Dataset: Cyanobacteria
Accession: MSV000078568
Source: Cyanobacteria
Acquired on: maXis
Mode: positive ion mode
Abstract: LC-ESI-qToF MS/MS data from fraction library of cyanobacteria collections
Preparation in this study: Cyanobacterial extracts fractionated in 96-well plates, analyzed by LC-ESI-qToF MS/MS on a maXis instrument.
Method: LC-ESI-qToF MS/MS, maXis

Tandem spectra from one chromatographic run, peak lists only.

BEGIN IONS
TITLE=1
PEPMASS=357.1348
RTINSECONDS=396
144.072 100
316.156 100
173.100 95
299.192 91
163.076 89
246.164 81
279.190 81
355.315 81
355.181 79
288.915 77
299.161 75
314.954 75
315.151 74
181.096 72
END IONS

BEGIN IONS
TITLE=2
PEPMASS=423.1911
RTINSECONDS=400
308.194 100
307.187 88
309.200 58
310.203 19
280.165 18
197.144 17
407.257 17
343.220 16
177.088 16
420.278 16
269.146 15
408.256 13
311.162 13
253.127 13
END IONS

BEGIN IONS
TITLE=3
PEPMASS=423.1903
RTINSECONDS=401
307.187 100
308.193 97
309.200 72
288.917 34
420.287 33
95.086 31
189.086 29
367.227 28
405.239 28
179.101 28
407.263 27
408.256 24
159.950 22
310.202 22
END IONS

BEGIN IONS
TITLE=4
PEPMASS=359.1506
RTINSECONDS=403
357.203 100
107.084 63
241.155 39
357.264 38
251.178 37
281.038 28
331.654 28
109.101 26
139.111 26
277.219 25
359.147 25
174.077 25
167.074 24
221.136 24
END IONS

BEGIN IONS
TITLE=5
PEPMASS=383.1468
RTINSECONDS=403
227.072 100
169.123 95
175.116 95
356.166 95
339.241 81
258.209 77
280.012 77
329.808 75
335.189 74
320.883 72
263.211 67
228.842 63
381.207 63
317.970 61
END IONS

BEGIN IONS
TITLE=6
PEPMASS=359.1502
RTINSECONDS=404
357.199 100
288.165 42
287.139 42
340.896 39
191.125 38
357.117 35
157.085 34
191.059 34
173.137 33
273.153 33
314.115 33
197.136 32
145.101 32
357.373 32
END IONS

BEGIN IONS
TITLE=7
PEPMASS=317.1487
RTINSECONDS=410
315.225 100
315.154 41
109.063 31
117.068 29
315.099 25
255.166 20
175.112 19
197.135 19
253.157 18
135.083 17
181.101 16
259.164 16
155.117 13
149.099 13
END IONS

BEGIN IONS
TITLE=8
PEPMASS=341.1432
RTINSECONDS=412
339.186 100
339.261 37
133.086 22
172.083 20
300.919 18
117.065 17
250.142 16
80.951 16
185.097 16
149.019 14
225.086 14
261.185 14
263.205 14
193.120 14
END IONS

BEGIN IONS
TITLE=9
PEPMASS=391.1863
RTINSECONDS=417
389.263 100
388.253 68
175.074 58
150.021 58
389.182 51
241.122 45
149.025 43
249.133 43
301.171 42
389.225 41
319.146 37
141.125 35
331.136 33
252.120 31
END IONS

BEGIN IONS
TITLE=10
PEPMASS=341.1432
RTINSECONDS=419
293.212 100
135.002 58
339.191 43
291.197 38
217.095 37
135.076 36
298.223 36
238.895 33
207.118 33
237.133 32
196.115 31
301.153 31
324.214 31
321.136 28
END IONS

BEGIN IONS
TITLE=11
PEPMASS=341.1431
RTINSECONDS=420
293.206 100
183.118 41
281.175 36
139.085 35
299.165 35
297.230 33
171.113 31
338.688 30
294.233 30
302.163 30
217.124 29
87.940 28
272.919 27
303.122 27
END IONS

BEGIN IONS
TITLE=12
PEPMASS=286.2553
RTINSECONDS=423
284.333 100
284.292 45
284.264 20
156.094 17
109.058 15
231.102 15
174.039 15
220.932 15
258.270 15
267.145 15
129.993 14
238.945 14
123.115 13
247.209 13
END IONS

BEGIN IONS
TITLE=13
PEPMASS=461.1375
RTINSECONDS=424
125.057 100
175.075 91
241.044 76
385.173 75
149.129 73
136.086 68
129.069 61
445.247 61
147.121 59
225.080 59
269.074 59
232.132 58
444.239 58
113.016 57
END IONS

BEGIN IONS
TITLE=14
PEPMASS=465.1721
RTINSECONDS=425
463.245 100
247.165 2
450.275 2
446.283 2
330.152 1
450.205 1
326.205 1
447.248 1
167.085 1
339.366 1
463.168 1
163.074 1
381.194 1
231.108 1
END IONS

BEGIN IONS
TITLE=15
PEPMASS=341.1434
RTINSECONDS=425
339.193 100
127.076 11
300.898 10
160.129 10
305.155 10
163.142 9
189.093 9
263.153 9
341.147 9
175.153 8
65.002 8
180.954 8
320.124 8
261.140 7
END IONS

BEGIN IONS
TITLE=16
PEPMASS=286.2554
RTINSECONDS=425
284.329 100
135.000 35
176.081 34
199.124 24
261.027 24
269.234 23
146.113 21
215.173 21
187.111 20
END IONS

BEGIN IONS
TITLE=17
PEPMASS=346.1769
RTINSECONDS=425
338.180 100
273.228 97
250.023 91
286.260 88
135.081 86
300.140 81
318.780 69
329.134 69
211.100 63
263.173 63
275.942 63
319.260 59
END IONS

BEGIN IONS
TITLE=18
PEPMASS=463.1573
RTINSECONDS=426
448.252 100
447.237 82
461.226 82
323.156 54
281.148 48
396.192 46
273.126 44
399.252 44
201.103 40
213.087 40
279.087 40
327.230 36
127.005 35
225.074 34
END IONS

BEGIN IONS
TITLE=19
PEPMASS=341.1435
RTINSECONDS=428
339.191 100
261.138 4
177.092 4
86.950 3
145.105 3
163.079 3
263.150 3
93.070 3
149.126 3
157.101 3
283.908 3
260.166 3
272.952 3
257.146 3
END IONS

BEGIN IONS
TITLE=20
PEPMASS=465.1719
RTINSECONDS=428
463.245 100
449.267 11
163.112 9
228.063 9
386.216 8
337.141 8
407.163 8
143.084 7
337.185 7
259.112 7
359.155 7
393.121 7
243.137 7
299.137 7
END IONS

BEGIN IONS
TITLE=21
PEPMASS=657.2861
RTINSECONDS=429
341.208 100
342.210 29
339.191 21
340.197 8
261.146 3
542.271 3
455.226 3
241.084 3
265.966 3
172.026 3
587.058 3
326.159 3
427.214 3
654.975 3
END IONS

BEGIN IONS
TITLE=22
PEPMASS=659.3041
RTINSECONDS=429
341.207 100
342.209 27
339.190 17
340.191 10
343.212 6
342.267 5
345.243 5
576.824 4
233.154 4
151.078 4
341.266 3
178.112 3
261.220 3
301.206 3
END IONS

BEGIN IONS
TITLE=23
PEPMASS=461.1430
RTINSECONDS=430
151.036 100
383.221 92
277.079 88
118.087 50
357.152 50
377.201 49
459.284 48
286.220 46
325.203 45
399.825 44
396.264 42
442.282 42
151.110 41
173.016 41
END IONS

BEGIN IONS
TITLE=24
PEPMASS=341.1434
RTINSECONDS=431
339.193 100
305.240 5
135.111 5
293.206 4
265.155 4
262.148 4
338.659 3
201.089 3
309.141 3
277.216 3
261.148 3
301.876 3
285.291 3
186.913 3
END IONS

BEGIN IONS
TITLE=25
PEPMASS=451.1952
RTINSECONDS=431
449.263 100
299.228 15
407.701 12
175.032 11
159.119 10
295.203 10
97.988 10
231.096 10
393.287 10
203.110 9
258.168 9
298.941 9
383.223 9
433.260 9
END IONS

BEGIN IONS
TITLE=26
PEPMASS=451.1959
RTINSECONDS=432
449.264 100
259.128 19
431.245 17
383.211 16
434.274 13
432.255 13
433.270 13
201.094 11
95.086 9
189.087 9
285.216 9
159.119 9
290.680 9
161.055 8
END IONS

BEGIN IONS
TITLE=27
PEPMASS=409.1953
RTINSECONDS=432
391.257 100
137.062 88
123.114 85
231.132 77
214.096 73
215.105 73
263.236 73
161.059 69
297.143 63
201.089 62
199.142 58
183.078 57
218.128 50
147.080 50
END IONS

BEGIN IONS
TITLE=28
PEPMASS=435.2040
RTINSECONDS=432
433.272 100
369.239 56
134.077 41
160.129 39
371.177 35
137.992 35
211.072 32
285.224 32
337.043 32
165.090 31
258.161 31
286.220 29
353.173 29
404.229 29
END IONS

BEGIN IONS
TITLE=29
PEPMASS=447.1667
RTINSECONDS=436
153.056 100
227.017 87
175.075 75
445.235 66
417.235 65
415.221 62
243.131 58
189.025 56
119.087 54
191.004 50
285.214 50
253.129 48
204.114 47
233.143 46
END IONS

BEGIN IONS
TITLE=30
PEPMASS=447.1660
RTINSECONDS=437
445.284 100
429.245 97
164.044 91
400.968 90
189.161 86
190.997 86
276.025 77
101.965 75
233.121 75
371.182 71
177.166 70
291.234 70
161.113 68
285.206 68
END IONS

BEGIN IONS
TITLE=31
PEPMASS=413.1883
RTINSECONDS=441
203.070 100
261.110 69
355.229 49
356.231 38
393.276 37
411.287 37
331.189 36
149.131 29
262.116 28
345.206 28
205.083 28
189.092 27
218.092 24
357.206 23
END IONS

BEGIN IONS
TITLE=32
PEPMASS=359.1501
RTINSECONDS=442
315.191 100
341.207 93
342.213 44
234.158 37
343.225 34
344.228 29
263.152 26
275.160 22
285.174 21
286.185 19
327.130 19
235.128 19
185.125 17
316.192 17
END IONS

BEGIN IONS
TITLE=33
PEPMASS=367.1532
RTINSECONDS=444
365.146 100
365.204 95
194.996 76
257.156 72
287.315 63
302.852 61
218.911 59
259.163 59
85.970 58
355.743 58
189.087 54
352.273 54
364.320 53
142.084 51
END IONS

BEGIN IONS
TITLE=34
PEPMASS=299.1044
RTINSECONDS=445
251.199 100
223.204 22
258.282 19
233.189 18
215.175 18
258.085 15
257.242 14
122.102 14
182.051 14
252.204 14
209.150 13
166.987 13
128.079 13
159.119 12
END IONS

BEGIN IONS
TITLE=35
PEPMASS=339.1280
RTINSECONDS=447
129.063 100
151.105 96
293.841 95
165.971 91
201.160 91
126.100 87
193.017 80
180.112 75
261.145 69
263.163 67
258.277 65
END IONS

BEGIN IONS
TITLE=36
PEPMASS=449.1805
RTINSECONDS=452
447.252 100
297.144 83
431.255 50
432.252 48
416.229 41
349.167 35
435.280 34
417.235 31
392.231 29
433.270 29
260.164 27
309.145 23
189.053 21
385.227 21
END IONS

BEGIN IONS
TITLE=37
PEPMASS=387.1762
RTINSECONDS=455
385.231 100
384.220 32
214.966 27
385.298 27
137.042 24
179.088 23
201.106 23
135.116 22
244.146 22
371.228 22
262.057 22
251.106 21
305.913 20
163.146 20
END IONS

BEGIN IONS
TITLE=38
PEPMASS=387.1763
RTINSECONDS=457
385.233 100
253.121 37
251.109 35
385.134 31
340.173 31
239.120 30
226.117 28
203.108 28
385.028 25
343.226 25
181.086 24
327.918 24
368.178 24
237.087 23
END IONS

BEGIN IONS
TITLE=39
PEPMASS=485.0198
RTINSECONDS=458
482.257 100
483.274 97
297.128 86
293.980 85
226.938 82
483.310 79
322.225 74
133.088 71
213.056 70
255.133 70
283.163 70
325.216 70
445.229 69
329.083 66
END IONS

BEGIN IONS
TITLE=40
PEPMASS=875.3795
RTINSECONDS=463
449.265 100
450.267 35
451.276 26
447.252 16
452.282 10
873.475 9
417.272 8
197.061 7
260.963 7
231.120 7
372.982 7
555.778 7
165.085 6
228.147 6
END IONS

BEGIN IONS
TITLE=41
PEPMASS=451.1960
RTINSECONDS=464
449.262 100
156.064 27
308.194 25
433.265 25
448.266 24
275.133 23
448.986 22
331.278 21
375.279 20
234.116 19
409.189 19
318.130 19
227.106 18
409.266 18
END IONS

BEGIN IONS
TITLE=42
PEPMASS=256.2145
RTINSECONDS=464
225.120 100
151.093 77
189.084 56
160.103 53
234.055 43
95.088 41
163.013 38
238.124 36
161.131 35
226.123 34
169.087 32
91.054 32
142.941 32
153.054 32
END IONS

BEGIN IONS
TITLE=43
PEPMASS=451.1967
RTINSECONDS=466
449.264 100
299.228 78
175.033 59
285.212 49
308.197 41
285.241 40
414.098 38
167.966 36
209.038 36
315.195 36
307.186 34
197.055 34
409.185 33
393.281 32
END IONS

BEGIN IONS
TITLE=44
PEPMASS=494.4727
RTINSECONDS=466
417.274 100
418.275 22
137.057 9
311.197 7
376.232 5
339.167 5
391.186 5
336.915 5
491.356 5
215.141 5
419.255 5
166.091 5
185.130 5
217.101 4
END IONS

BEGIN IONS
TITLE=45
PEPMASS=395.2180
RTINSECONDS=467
393.273 100
243.137 89
241.121 66
191.178 64
137.059 51
165.088 47
203.108 47
393.206 42
244.139 34
163.073 34
239.105 33
239.148 25
325.213 25
311.194 24
END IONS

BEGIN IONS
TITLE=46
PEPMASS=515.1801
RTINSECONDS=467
445.231 100
513.270 99
403.170 80
294.933 71
107.964 69
167.023 64
427.284 62
249.966 61
301.220 61
326.217 61
302.219 60
459.304 59
383.718 56
513.356 56
END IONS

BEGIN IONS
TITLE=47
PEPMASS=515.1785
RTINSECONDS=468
445.230 100
447.247 46
301.208 45
173.078 44
343.222 39
513.229 37
482.798 34
513.275 34
235.070 29
307.165 29
467.215 28
319.143 27
148.117 26
444.730 25
END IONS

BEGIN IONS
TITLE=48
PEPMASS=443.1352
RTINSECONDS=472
249.049 100
428.232 28
441.263 28
177.094 21
205.058 20
427.224 20
274.123 19
214.059 19
276.108 19
441.196 19
189.090 18
419.296 18
128.954 18
287.125 18
END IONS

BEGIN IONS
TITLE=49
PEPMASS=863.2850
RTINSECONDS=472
443.217 100
444.220 21
249.051 13
861.472 11
236.045 6
415.222 4
551.250 4
331.253 4
129.067 4
447.251 3
587.255 3
267.068 3
445.230 3
449.253 3
END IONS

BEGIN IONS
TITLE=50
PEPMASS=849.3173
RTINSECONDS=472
443.215 100
431.249 26
444.223 23
429.234 22
432.260 21
445.226 16
249.052 15
604.923 11
376.818 9
171.009 9
433.278 9
573.264 9
227.114 8
803.435 8
END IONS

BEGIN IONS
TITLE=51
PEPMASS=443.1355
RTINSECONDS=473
249.050 100
441.270 22
276.112 20
441.203 20
345.168 18
315.106 17
397.238 17
344.170 16
215.079 15
249.088 15
305.075 15
236.045 15
362.219 14
151.046 14
END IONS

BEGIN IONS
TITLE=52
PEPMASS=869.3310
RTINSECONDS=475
443.216 100
449.267 40
444.220 32
445.227 28
441.289 25
249.050 13
447.244 12
461.189 12
463.234 12
465.257 11
722.419 10
270.979 10
403.209 9
429.916 9
END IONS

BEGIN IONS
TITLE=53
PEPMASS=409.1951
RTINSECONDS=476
257.116 100
285.148 83
231.099 51
327.194 35
229.121 33
391.258 30
286.148 30
229.084 28
258.119 26
213.088 26
271.127 26
267.139 26
239.104 26
189.090 25
END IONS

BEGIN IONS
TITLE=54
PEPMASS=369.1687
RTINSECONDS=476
367.223 100
331.093 41
251.181 35
323.218 34
283.097 32
156.101 29
245.220 28
225.122 27
252.875 27
156.980 27
197.228 27
198.140 27
161.098 26
186.992 26
END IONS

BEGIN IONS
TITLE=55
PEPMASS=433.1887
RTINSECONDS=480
431.254 100
226.946 51
158.963 24
430.236 18
250.089 15
165.074 14
371.215 14
166.091 14
273.136 13
127.110 13
253.087 13
324.153 13
261.255 12
430.303 12
END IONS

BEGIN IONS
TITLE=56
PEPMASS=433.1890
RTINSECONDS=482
431.254 100
430.252 8
226.951 5
430.283 5
417.275 4
431.392 4
127.153 3
415.250 3
151.056 3
418.275 3
222.969 3
299.258 3
369.231 3
412.282 3
END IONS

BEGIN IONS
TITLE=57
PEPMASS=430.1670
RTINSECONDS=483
311.293 100
226.950 69
245.164 62
177.092 53
178.091 53
112.989 51
293.155 51
365.107 48
282.108 46
383.051 46
218.120 46
319.146 46
311.223 45
164.168 44
END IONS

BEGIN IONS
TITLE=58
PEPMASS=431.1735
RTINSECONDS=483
226.948 100
175.072 50
424.714 49
429.234 46
236.925 45
176.996 42
153.049 41
194.991 40
308.897 40
362.950 40
181.206 38
188.082 38
254.901 38
392.136 38
END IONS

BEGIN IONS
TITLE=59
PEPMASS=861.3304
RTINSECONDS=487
443.218 100
444.221 26
449.264 18
249.052 13
226.952 12
445.224 12
466.535 11
451.269 10
296.949 10
429.231 9
253.058 9
157.107 9
172.086 9
459.190 9
END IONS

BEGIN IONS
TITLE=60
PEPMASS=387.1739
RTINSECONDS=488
191.176 100
199.076 56
371.240 37
385.134 34
385.236 34
301.185 33
200.084 31
359.238 30
167.064 29
251.110 28
349.168 27
189.095 27
320.866 27
326.238 27
END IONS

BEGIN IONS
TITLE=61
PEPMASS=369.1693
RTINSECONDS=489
367.227 100
258.005 96
209.183 92
301.161 90
313.205 90
350.270 88
312.129 84
307.206 78
321.112 78
321.233 75
212.204 73
233.064 71
270.329 71
359.234 69
END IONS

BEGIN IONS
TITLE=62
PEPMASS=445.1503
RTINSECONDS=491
427.218 100
443.277 46
428.231 43
275.067 40
429.229 40
443.215 40
364.150 38
290.097 35
200.075 34
260.247 33
226.944 33
173.019 32
135.115 31
182.102 31
END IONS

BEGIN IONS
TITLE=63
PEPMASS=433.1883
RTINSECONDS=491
431.263 100
430.236 83
158.958 55
403.361 45
226.949 45
369.240 44
400.223 41
275.133 39
396.315 34
367.212 33
231.105 31
358.141 31
415.241 31
429.244 31
END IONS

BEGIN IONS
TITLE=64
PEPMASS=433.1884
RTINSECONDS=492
430.239 100
431.251 71
415.253 51
226.952 47
412.221 44
179.110 37
250.964 37
203.126 37
431.392 34
319.143 33
430.362 32
353.263 31
389.260 29
418.234 29
END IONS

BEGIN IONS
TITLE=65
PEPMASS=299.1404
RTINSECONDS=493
223.107 100
133.104 53
254.149 50
147.112 49
157.100 47
217.198 47
257.253 47
219.210 45
279.224 45
235.204 44
241.121 44
257.008 44
215.109 43
258.275 43
END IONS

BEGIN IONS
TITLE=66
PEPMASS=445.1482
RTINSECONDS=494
443.334 100
443.254 95
427.223 87
443.218 68
286.156 63
338.187 62
260.998 59
157.065 56
107.968 55
160.127 55
219.061 54
277.073 54
255.136 53
211.176 52
END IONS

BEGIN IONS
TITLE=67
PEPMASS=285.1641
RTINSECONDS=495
224.114 100
154.097 78
225.214 75
268.301 74
149.131 72
111.119 64
219.217 64
283.190 61
265.116 59
169.097 57
243.239 57
139.111 56
133.098 52
145.098 51
END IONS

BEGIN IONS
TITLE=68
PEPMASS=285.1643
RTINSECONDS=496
173.139 100
109.104 94
219.220 93
160.104 91
241.111 91
245.154 85
267.200 85
255.107 74
161.098 72
265.278 71
150.993 68
217.107 68
224.975 68
155.118 66
END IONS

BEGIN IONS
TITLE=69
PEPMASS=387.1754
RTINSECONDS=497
385.230 100
199.070 69
307.168 69
385.296 62
358.137 56
368.281 48
137.133 45
279.129 45
191.177 42
330.338 42
312.203 40
193.092 38
275.886 38
189.158 37
END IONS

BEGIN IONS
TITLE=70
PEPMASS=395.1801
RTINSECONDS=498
393.205 100
137.128 79
175.070 76
393.276 73
137.057 46
205.194 46
176.077 42
191.108 41
191.891 40
212.090 40
268.147 39
143.027 36
353.060 36
149.133 35
END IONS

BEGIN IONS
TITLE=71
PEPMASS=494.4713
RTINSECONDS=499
479.303 100
385.828 93
175.069 88
306.268 87
323.193 87
218.093 85
463.268 74
356.884 69
161.140 68
379.139 68
455.213 68
203.952 66
214.109 66
288.215 66
END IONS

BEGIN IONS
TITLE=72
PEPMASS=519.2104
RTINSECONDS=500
329.243 100
330.249 26
517.356 10
331.253 10
95.086 10
201.083 9
472.270 9
197.060 9
115.054 8
187.073 8
473.317 8
516.319 8
255.136 8
479.380 7
END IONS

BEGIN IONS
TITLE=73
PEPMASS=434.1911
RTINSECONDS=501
431.248 100
432.257 61
129.986 46
172.109 45
366.114 45
141.162 43
152.075 43
380.946 43
158.965 42
304.835 42
357.203 41
308.130 41
184.888 37
363.189 37
END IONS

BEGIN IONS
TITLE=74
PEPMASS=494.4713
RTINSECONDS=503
429.236 100
430.240 37
463.182 37
133.106 34
254.148 34
265.119 33
242.279 31
479.341 29
163.076 28
479.406 28
172.044 27
246.967 27
445.192 26
365.065 25
END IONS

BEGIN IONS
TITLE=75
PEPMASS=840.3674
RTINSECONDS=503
429.238 100
430.241 94
431.243 32
433.270 13
432.246 7
434.279 5
435.271 2
226.955 2
566.886 1
837.472 1
838.495 1
430.134 1
397.230 1
631.138 1
END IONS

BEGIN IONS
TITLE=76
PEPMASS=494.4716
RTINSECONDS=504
429.234 100
430.238 32
491.200 16
329.187 16
180.984 15
283.020 13
288.914 13
202.123 12
395.286 12
270.312 12
477.291 11
433.266 11
460.194 11
211.071 11
END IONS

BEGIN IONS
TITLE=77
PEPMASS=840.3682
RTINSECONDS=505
430.241 100
429.238 96
431.244 25
433.269 12
434.273 6
432.248 5
430.313 2
427.224 2
437.857 1
435.277 1
158.969 1
838.536 1
357.129 1
165.051 1
END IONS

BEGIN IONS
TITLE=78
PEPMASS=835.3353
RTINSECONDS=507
429.235 100
430.239 36
427.248 24
449.263 14
831.460 14
432.254 11
425.258 10
428.242 8
702.839 8
163.152 7
564.872 7
765.849 7
266.144 7
545.240 7
END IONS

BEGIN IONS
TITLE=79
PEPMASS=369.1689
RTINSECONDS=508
367.288 100
367.224 92
290.165 74
275.099 72
259.018 64
139.076 62
187.055 62
175.153 61
274.225 60
329.086 60
309.211 59
302.176 58
342.898 56
161.096 55
END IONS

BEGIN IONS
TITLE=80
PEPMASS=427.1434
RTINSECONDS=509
409.270 100
226.948 53
410.273 40
391.261 33
425.285 28
123.117 25
137.061 24
392.260 24
217.197 23
271.134 20
175.076 19
135.114 18
243.132 18
245.057 18
END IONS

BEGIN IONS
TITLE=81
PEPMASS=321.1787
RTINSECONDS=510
209.197 100
279.198 98
319.242 98
139.111 91
303.863 91
308.077 85
269.802 83
262.866 81
277.176 79
153.108 74
231.208 74
232.210 70
151.068 66
END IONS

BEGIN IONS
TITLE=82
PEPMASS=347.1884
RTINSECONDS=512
345.241 100
189.128 43
109.071 30
331.272 30
303.222 29
307.217 29
323.770 29
131.078 27
159.114 27
278.889 25
160.140 24
299.238 24
95.083 24
201.039 24
END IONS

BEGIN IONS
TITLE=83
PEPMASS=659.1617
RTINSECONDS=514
657.367 100
656.357 90
638.306 84
489.199 77
335.172 75
373.374 75
616.604 75
117.089 72
656.394 72
205.190 70
295.108 70
657.444 70
313.270 68
193.098 67
END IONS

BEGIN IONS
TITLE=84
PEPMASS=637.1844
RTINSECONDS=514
337.021 100
581.249 84
393.086 62
582.241 46
526.183 37
525.180 34
583.254 32
394.085 28
536.791 26
170.038 26
255.108 25
226.945 25
473.263 24
283.117 24
END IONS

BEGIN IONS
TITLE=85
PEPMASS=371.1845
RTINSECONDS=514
369.304 100
185.995 51
151.938 50
252.170 49
329.243 47
369.259 46
191.137 45
217.151 45
289.244 45
360.027 45
255.137 43
190.107 42
245.239 42
171.075 39
END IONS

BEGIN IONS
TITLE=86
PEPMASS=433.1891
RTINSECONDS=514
431.255 100
430.242 86
226.951 68
431.222 50
323.144 40
281.123 36
264.052 34
395.267 33
135.116 32
184.887 31
191.178 31
430.326 31
430.399 31
238.914 30
END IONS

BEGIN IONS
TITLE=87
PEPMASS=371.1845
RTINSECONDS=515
369.271 100
368.417 60
369.242 60
327.220 45
368.242 40
283.131 39
352.292 39
157.145 38
323.122 38
147.118 37
343.787 37
177.121 35
240.183 35
349.146 35
END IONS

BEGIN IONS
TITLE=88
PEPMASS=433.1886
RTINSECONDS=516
431.254 100
226.950 14
263.066 10
213.051 9
281.116 9
382.865 9
137.058 9
185.073 8
255.772 8
251.021 8
345.168 8
346.293 7
179.038 7
431.389 7
END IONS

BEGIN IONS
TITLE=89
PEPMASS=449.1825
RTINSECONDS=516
447.246 100
447.287 39
405.310 32
293.118 30
393.236 27
446.296 26
347.249 25
158.963 24
388.660 24
255.159 23
446.330 23
405.166 23
262.118 23
359.197 22
END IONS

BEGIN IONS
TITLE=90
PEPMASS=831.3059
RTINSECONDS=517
427.222 100
431.253 31
428.227 28
429.233 17
432.257 9
281.110 3
431.315 3
213.051 3
200.083 3
430.243 3
173.076 3
356.915 3
265.964 2
433.264 2
END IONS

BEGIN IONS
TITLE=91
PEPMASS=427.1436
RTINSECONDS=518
151.078 100
347.254 92
425.269 74
151.033 71
226.950 61
200.165 57
163.066 53
188.087 52
210.058 50
220.935 47
137.057 46
173.029 46
251.138 46
215.077 45
END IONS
